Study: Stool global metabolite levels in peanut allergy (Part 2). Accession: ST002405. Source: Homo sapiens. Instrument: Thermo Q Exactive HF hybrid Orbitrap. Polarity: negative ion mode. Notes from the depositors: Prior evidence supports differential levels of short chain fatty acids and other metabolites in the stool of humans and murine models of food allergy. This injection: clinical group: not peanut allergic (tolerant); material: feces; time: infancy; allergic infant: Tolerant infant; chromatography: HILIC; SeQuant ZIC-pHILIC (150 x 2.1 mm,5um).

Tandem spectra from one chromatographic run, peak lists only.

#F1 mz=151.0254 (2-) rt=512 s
Peak m/z  I
77.9445  1
108.0194  25
109.0027  1
126.0296  2
136.0155  1
151.0256  100

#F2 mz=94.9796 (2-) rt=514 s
Peak m/z  I
76.9690  100
94.9796  42

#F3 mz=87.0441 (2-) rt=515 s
Peak m/z  I
70.5235  3
73.5201  3
76.7741  3
76.7908  4
76.7964  3
80.2394  3
80.2700  2
80.3099  2
83.9133  4
87.0442  100

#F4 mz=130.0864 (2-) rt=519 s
Peak m/z  I
73.5797  1
76.8094  1
76.8142  1
76.8824  1
80.3450  1
83.9663  1
87.9029  1
96.2236  1
101.5789  1
130.0866  100

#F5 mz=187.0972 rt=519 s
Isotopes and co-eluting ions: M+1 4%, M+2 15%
Peak m/z  I
97.0648  4
123.0808  2
125.0964  81
143.1068  2
187.0973  100

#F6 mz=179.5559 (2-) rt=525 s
Peak m/z  I
72.0079  29
74.0237  59
104.0340  20
137.0457  13
142.5558  48
155.5451  12
164.5506  100
165.0520  11
183.0931  39
211.0870  34

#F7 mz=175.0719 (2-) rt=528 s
Peak m/z  I
86.0602  10
132.0659  100
175.0733  3

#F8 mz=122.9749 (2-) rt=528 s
Peak m/z  I
76.6599  2
79.9564  100
94.9799  52
96.2255  2
122.9749  74
133.8040  2

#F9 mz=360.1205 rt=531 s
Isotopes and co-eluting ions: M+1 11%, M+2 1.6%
Peak m/z  I
104.0344  89
116.0497  15
183.0925  28
254.1290  20
255.0785  29
268.1096  11
298.1184  15
312.0996  20
342.1106  51
360.1226  100

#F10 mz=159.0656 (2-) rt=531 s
Peak m/z  I
77.9437  1
81.0332  1
83.0492  9
83.8697  1
95.0490  1
113.0598  13
133.7652  1
156.0228  1
157.0499  14
159.0657  100

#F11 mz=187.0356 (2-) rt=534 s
Peak m/z  I
72.0078  4
98.0238  18
99.0076  4
116.0345  62
125.0964  14
143.0457  29
144.0296  100
157.0606  3
187.0358  59

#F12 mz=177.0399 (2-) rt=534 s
Peak m/z  I
59.0128  13
71.0129  7
72.9920  4
73.0284  3
79.4637  1
85.0286  4
87.0078  42
89.0232  3
115.0390  3
177.0402  100

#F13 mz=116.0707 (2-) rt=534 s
Peak m/z  I
58.9378  2
70.6984  2
73.5016  2
86.3653  2
98.0235  2
107.8819  2
116.0708  100
121.7920  2
133.6332  2
133.7481  2

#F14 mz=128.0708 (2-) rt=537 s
Peak m/z  I
58.9369  1
76.6391  1
76.6443  1
76.7148  1
77.9435  1
83.7081  1
83.8208  1
96.2278  1
128.0709  100
133.9680  1

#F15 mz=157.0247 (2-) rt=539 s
Peak m/z  I
70.0289  31
79.9561  6
86.0238  49
90.9697  18
107.8738  6
113.0348  100
113.0599  42
114.0186  8
133.9556  7
157.0251  49

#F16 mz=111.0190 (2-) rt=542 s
Peak m/z  I
67.0291  100
79.9564  3
111.0192  18

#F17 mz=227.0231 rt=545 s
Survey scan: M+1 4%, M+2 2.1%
Peak m/z  I
71.0125  3
79.9564  3
80.9642  78
115.0394  9
127.0393  7
183.1392  8
209.0124  6
227.0233  100

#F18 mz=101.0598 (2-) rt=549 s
Peak m/z  I
56.9947  26
60.9920  17
70.5055  3
70.6938  3
76.8419  4
77.9398  3
90.5525  3
96.2210  3
101.0598  100
107.8733  3

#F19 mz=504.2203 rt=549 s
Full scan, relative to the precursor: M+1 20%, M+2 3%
Peak m/z  I
81.0210  6
114.0552  23
128.0346  38
166.0869  42
227.1038  21
227.1403  22
325.1417  9
342.1678  28
414.1899  10
504.2211  100

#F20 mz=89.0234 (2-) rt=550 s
Peak m/z  I
70.3097  2
71.0127  3
76.5441  2
76.5665  1
77.9455  2
83.6787  1
86.3633  1
87.0074  1
89.0235  100
96.2282  2

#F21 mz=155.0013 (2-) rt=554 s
Peak m/z  I
79.9564  31
80.9640  2
94.9799  30
136.9906  3
155.0014  100

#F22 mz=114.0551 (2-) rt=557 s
Peak m/z  I
76.5845  1
76.6034  1
77.9345  1
80.1616  1
83.8477  1
83.8635  1
86.3559  1
87.8108  1
96.2202  1
114.0552  100

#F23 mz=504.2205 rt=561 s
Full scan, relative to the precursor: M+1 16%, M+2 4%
Peak m/z  I
114.0551  19
116.0709  8
128.0345  92
166.0868  9
227.1039  33
227.1398  4
299.1257  5
342.1687  12
414.1895  8
504.2212  100

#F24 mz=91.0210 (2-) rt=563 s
Peak m/z  I
59.0127  3
59.9662  10
74.9898  100
75.9610  4
91.0212  17
93.0004  74

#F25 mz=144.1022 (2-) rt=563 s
Peak m/z  I
76.8629  2
76.9112  2
80.0206  2
80.4014  2
83.8255  2
84.0997  2
96.2292  2
133.8936  2
144.1023  100
156.1713  2

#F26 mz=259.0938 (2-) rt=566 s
Peak m/z  I
88.0394  62
128.0343  11
130.0866  25
144.0660  9
171.0771  51
197.0568  28
215.1038  100
215.1389  11
241.1206  13
259.0922  15

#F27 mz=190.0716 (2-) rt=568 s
Peak m/z  I
75.0115  3
99.0535  5
102.0552  41
115.0028  7
127.0767  6
128.0705  6
146.0453  100
146.0810  11
172.0711  14
190.0716  69

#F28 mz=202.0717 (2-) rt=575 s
Peak m/z  I
86.0602  52
87.0442  37
88.0395  81
107.0493  27
114.0187  18
115.0029  27
140.0709  9
158.0818  63
184.0609  20
202.0711  100

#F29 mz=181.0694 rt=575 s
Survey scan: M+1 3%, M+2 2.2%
Peak m/z  I
72.0081  9
73.0112  2
93.0332  5
94.0364  6
119.0485  2
120.0528  17
137.0898  5
151.0386  2
164.0430  47
181.0699  100

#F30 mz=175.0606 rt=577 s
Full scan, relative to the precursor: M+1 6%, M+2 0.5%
Peak m/z  I
59.0127  2
85.0649  29
113.0599  24
115.0392  61
131.0705  7
145.0614  1
157.0501  10
175.0608  100
